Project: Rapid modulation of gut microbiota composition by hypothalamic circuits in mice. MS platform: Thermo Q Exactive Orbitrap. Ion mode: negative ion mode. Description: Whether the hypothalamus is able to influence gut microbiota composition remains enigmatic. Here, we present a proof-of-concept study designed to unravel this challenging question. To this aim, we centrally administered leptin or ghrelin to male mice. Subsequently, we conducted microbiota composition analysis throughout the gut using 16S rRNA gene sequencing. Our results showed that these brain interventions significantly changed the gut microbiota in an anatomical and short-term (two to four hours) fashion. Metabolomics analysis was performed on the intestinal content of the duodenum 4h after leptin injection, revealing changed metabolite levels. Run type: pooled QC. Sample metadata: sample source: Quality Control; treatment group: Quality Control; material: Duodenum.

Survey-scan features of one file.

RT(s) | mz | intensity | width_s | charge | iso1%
688 | 114.0207 | 5.1e4 | 13 | - | -
691 | 193.0360 | 5.5e5 | 16 | - | -
695 | 168.0287 | 7.1e5 | 13 | - | -
695 | 267.0983 | 2.6e5 | 10 | - | -
698 | 346.0561 | 5.6e5 | 48 | - | -
698 | 102.9578 | 5.1e5 | 26 | - | -
698 | 112.9547 | 3.5e5 | 16 | - | -
698 | 186.0392 | 2.4e5 | 10 | - | -
698 | 238.9320 | 2.0e5 | 16 | - | -
698 | 330.0544 | 1.9e5 | 13 | - | -
698 | 91.9906 | 1.4e5 | 29 | - | -
698 | 170.9453 | 1.1e5 | 13 | - | -
701 | 157.0128 | 4.0e5 | 32 | - | -
701 | 455.1018 | 3.6e5 | 13 | - | -
701 | 414.0432 | 3.0e5 | 13 | - | -
701 | 127.0026 | 2.8e5 | 19 | - | -
701 | 330.9635 | 2.4e5 | 13 | - | -
701 | 262.9759 | 1.8e5 | 13 | - | -
701 | 482.0302 | 1.6e5 | 13 | - | -
701 | 104.9550 | 1.4e5 | 19 | - | -
701 | 84.9912 | 1.3e5 | 19 | - | -
701 | 306.9190 | 1.2e5 | 22 | - | -
701 | 292.9869 | 7.0e4 | 19 | - | -
701 | 333.9384 | 6.7e4 | 22 | - | -
701 | 250.9758 | 6.7e4 | 22 | - | -
701 | 265.9503 | 5.7e4 | 19 | - | -
701 | 240.9287 | 4.8e4 | 16 | - | -
704 | 387.1145 | 6.4e5 | 13 | - | -
707 | 113.0199 | 2.3e5 | 19 | - | -
707 | 112.9802 | 1.9e5 | 22 | - | -
711 | 323.0286 | 7.4e5 | 13 | 1 | 9
711 | 91.0277 | 3.7e5 | 57 | - | -
711 | 391.0161 | 2.0e5 | 13 | - | -
711 | 127.0526 | 1.5e5 | 9 | - | -
711 | 90.9862 | 7.2e4 | 153 | - | -
714 | 90.9804 | 2.9e5 | 26 | - | -
714 | 199.9700 | 2.3e5 | 13 | - | -
717 | 129.9770 | 7.0e5 | 16 | - | -
717 | 91.0005 | 5.9e5 | 45 | - | -
717 | 91.0283 | 2.5e5 | 22 | - | -
720 | 74.0249 | 3.8e5 | 25 | - | -
720 | 68.9958 | 3.4e5 | 16 | - | -
720 | 176.0307 | 2.4e5 | 13 | - | -
720 | 267.0209 | 2.0e5 | 10 | - | -
720 | 226.0396 | 1.9e5 | 16 | - | -
720 | 164.0399 | 1.8e5 | 13 | - | -
720 | 307.9974 | 1.4e5 | 10 | - | -
720 | 269.0881 | 7.9e4 | 13 | - | -
720 | 514.2835 | 5.7e4 | 80 | - | -
723 | 113.0370 | 5.1e5 | 13 | - | -
723 | 193.0361 | 2.6e5 | 38 | - | -
723 | 240.0105 | 2.5e5 | 13 | - | -
723 | 201.0888 | 2.1e5 | 10 | - | -
723 | 114.0208 | 1.9e5 | 13 | - | -
723 | 217.0835 | 1.7e5 | 16 | - | -
723 | 154.9998 | 1.2e5 | 29 | - | -
723 | 82.9545 | 9.4e4 | 13 | - | -
723 | 325.2386 | 6.5e4 | 160 | - | -
723 | 78.9593 | 4.2e4 | 16 | - | -
723 | 230.0398 | 3.7e4 | 16 | - | -
726 | 213.0081 | 4.3e5 | 13 | - | -
726 | 200.0185 | 4.2e5 | 16 | - | -
726 | 149.0470 | 3.0e5 | 13 | - | -
726 | 217.0081 | 2.2e5 | 10 | - | -
726 | 238.9943 | 1.9e5 | 16 | - | -
726 | 400.2789 | 1.1e5 | 90 | - | -
726 | 453.3051 | 7.2e4 | 35 | - | -
726 | 208.0832 | 5.8e4 | 48 | - | -
726 | 283.2641 | 4.7e4 | 61 | - | -
726 | 274.1044 | 3.8e4 | 22 | - | -
730 | 222.0000 | 2.5e5 | 13 | - | -
730 | 303.2329 | 2.3e5 | 455 | - | -
730 | 83.0256 | 1.4e5 | 86 | - | -
730 | 361.1731 | 1.2e5 | 13 | - | -
730 | 289.9867 | 1.1e5 | 13 | - | -
730 | 124.0086 | 8.4e4 | 51 | - | -
730 | 114.0573 | 6.5e4 | 80 | - | -
730 | 306.9814 | 6.2e4 | 19 | - | -
730 | 126.9063 | 5.3e4 | 19 | - | -
730 | 450.2859 | 4.4e4 | 163 | - | -
730 | 432.2102 | 4.3e4 | 16 | - | -
733 | 219.0992 | 5.9e5 | 13 | - | -
733 | 218.9641 | 2.8e5 | 45 | - | -
733 | 142.9829 | 1.4e5 | 29 | - | -
733 | 347.1576 | 1.0e5 | 22 | - | -
733 | 236.0053 | 3.6e4 | 74 | - | -
733 | 219.9635 | 2.8e4 | 29 | - | -
736 | 174.0029 | 1.9e5 | 22 | - | -
736 | 418.1943 | 5.2e4 | 19 | - | -
736 | 167.9327 | 4.7e4 | 26 | - | -
736 | 183.0052 | 4.4e4 | 109 | - | -
736 | 205.0360 | 3.8e4 | 83 | - | -
736 | 165.0315 | 2.7e4 | 22 | - | -
736 | 447.2761 | 2.4e4 | 16 | - | -
739 | 172.9588 | 2.6e5 | 26 | - | -
739 | 327.2332 | 1.1e5 | 163 | - | -
739 | 182.9976 | 1.1e5 | 38 | - | -
739 | 401.2916 | 1.1e5 | 29 | - | -
739 | 229.0121 | 1.1e5 | 16 | - | -
739 | 467.3015 | 6.4e4 | 175 | - | -
739 | 262.9894 | 5.7e4 | 26 | - | -
739 | 165.0761 | 5.2e4 | 48 | - | -
739 | 138.0321 | 4.2e4 | 58 | - | -
739 | 265.9505 | 4.1e4 | 19 | - | -
739 | 148.9712 | 3.5e4 | 32 | - | -
739 | 215.0332 | 3.0e4 | 19 | - | -
739 | 666.1635 | 3.0e4 | 26 | - | -
742 | 140.9873 | 4.2e5 | 86 | - | -
742 | 399.2754 | 4.1e5 | 118 | - | -
742 | 317.1469 | 3.8e5 | 19 | - | -
742 | 90.9814 | 3.7e5 | 80 | - | -
742 | 128.9609 | 2.7e5 | 96 | - | -
742 | 435.1192 | 2.6e5 | 10 | - | -
742 | 375.2755 | 1.2e5 | 86 | - | -
742 | 347.0402 | 9.8e4 | 19 | - | -
742 | 258.9156 | 6.0e4 | 29 | - | -
742 | 281.2486 | 6.0e4 | 58 | - | -
742 | 226.9969 | 6.0e4 | 45 | - | -
742 | 242.0521 | 6.0e4 | 29 | - | -
742 | 185.0132 | 5.6e4 | 32 | - | -
742 | 134.0009 | 4.8e4 | 144 | - | -
742 | 210.9323 | 3.7e4 | 32 | - | -
742 | 297.2438 | 3.7e4 | 38 | - | -
742 | 286.9505 | 3.3e4 | 19 | - | -
742 | 168.9821 | 2.9e4 | 29 | - | -
742 | 211.9140 | 2.8e4 | 16 | - | -
742 | 145.0882 | 2.5e4 | 22 | - | -
746 | 91.0270 | 3.5e5 | 16 | - | -
746 | 235.9540 | 2.9e5 | 35 | - | -
746 | 230.0343 | 2.0e5 | 13 | - | -
746 | 208.9351 | 1.5e5 | 32 | - | -
746 | 119.9483 | 1.2e5 | 29 | - | -
746 | 82.9546 | 7.7e4 | 67 | - | -
746 | 135.9722 | 7.7e4 | 83 | - | -
746 | 118.9053 | 4.9e4 | 61 | - | -
746 | 121.9453 | 4.5e4 | 22 | - | -
746 | 238.9320 | 3.9e4 | 19 | - | -
746 | 227.1408 | 3.3e4 | 35 | - | -
746 | 228.0993 | 3.2e4 | 22 | - | -
749 | 228.9991 | 1.5e5 | 32 | - | -
749 | 238.0684 | 8.8e4 | 13 | - | -
749 | 243.0599 | 8.0e4 | 13 | - | -
749 | 160.0448 | 4.5e4 | 147 | - | -
749 | 163.0412 | 3.5e4 | 42 | - | -
749 | 165.0568 | 3.4e4 | 45 | - | -
749 | 154.0158 | 3.4e4 | 61 | - | -
749 | 129.0326 | 3.3e4 | 45 | - | -
749 | 171.0672 | 2.6e4 | 26 | - | -
752 | 300.0490 | 2.1e5 | 16 | - | -
752 | 91.0151 | 9.4e4 | 32 | - | -
752 | 159.9731 | 4.2e4 | 32 | - | -
752 | 130.0407 | 2.7e4 | 45 | - | -
755 | 242.0761 | 5.7e5 | 13 | - | -
755 | 549.1659 | 3.0e5 | 16 | - | -
755 | 331.1262 | 8.4e4 | 19 | - | -
755 | 196.0552 | 7.5e4 | 74 | - | -
755 | 140.0366 | 6.3e4 | 195 | - | -
755 | 304.2364 | 5.9e4 | 64 | - | -
755 | 280.0286 | 3.3e4 | 29 | - | -
755 | 144.9246 | 3.0e4 | 39 | - | -
758 | 134.0508 | 3.9e4 | 48 | - | -
758 | 162.9835 | 3.8e4 | 61 | - | -
758 | 69.0095 | 3.7e4 | 83 | - | -
762 | 75.0090 | 4.3e5 | 134 | - | -
762 | 203.0680 | 1.7e5 | 13 | - | -
762 | 303.1312 | 9.4e4 | 16 | - | -
762 | 229.0058 | 8.4e4 | 67 | - | -
762 | 295.2281 | 5.8e4 | 51 | - | -
762 | 178.0519 | 3.5e4 | 51 | - | -
762 | 143.0725 | 2.6e4 | 22 | - | -
762 | 215.1403 | 2.5e4 | 29 | - | -
765 | 282.0359 | 7.1e5 | 13 | - | -
765 | 246.1095 | 3.5e5 | 13 | - | -
765 | 451.2678 | 2.3e5 | 16 | - | -
765 | 487.2151 | 1.7e5 | 10 | - | -
765 | 299.0263 | 1.5e5 | 13 | - | -
765 | 350.0240 | 1.3e5 | 13 | - | -
765 | 140.0128 | 1.3e5 | 19 | - | -
765 | 135.0519 | 4.1e4 | 35 | - | -
765 | 158.0471 | 3.4e4 | 51 | - | -
768 | 182.9827 | 1.1e5 | 22 | - | -
768 | 120.0137 | 6.0e4 | 77 | - | -
768 | 295.0894 | 5.8e4 | 26 | - | -
768 | 171.0421 | 3.1e4 | 35 | - | -
771 | 232.0941 | 3.9e5 | 16 | - | -
771 | 68.9958 | 3.2e5 | 16 | - | -
771 | 274.1042 | 2.5e5 | 13 | - | -
771 | 261.0283 | 1.8e5 | 16 | - | -
771 | 169.0516 | 1.5e5 | 90 | - | -
771 | 188.9825 | 7.4e4 | 54 | - | -
771 | 233.9304 | 5.5e4 | 45 | - | -
771 | 118.0061 | 4.8e4 | 154 | - | -
771 | 125.0006 | 4.5e4 | 80 | - | -
774 | 549.1660 | 6.7e5 | 13 | 1 | 24
774 | 175.0733 | 4.6e5 | 16 | - | -
774 | 566.1580 | 2.5e5 | 13 | - | -
774 | 187.9425 | 1.8e5 | 64 | - | -
774 | 66.0098 | 1.3e5 | 93 | - | -
774 | 255.0294 | 8.5e4 | 32 | - | -
774 | 94.0121 | 6.7e4 | 109 | - | -
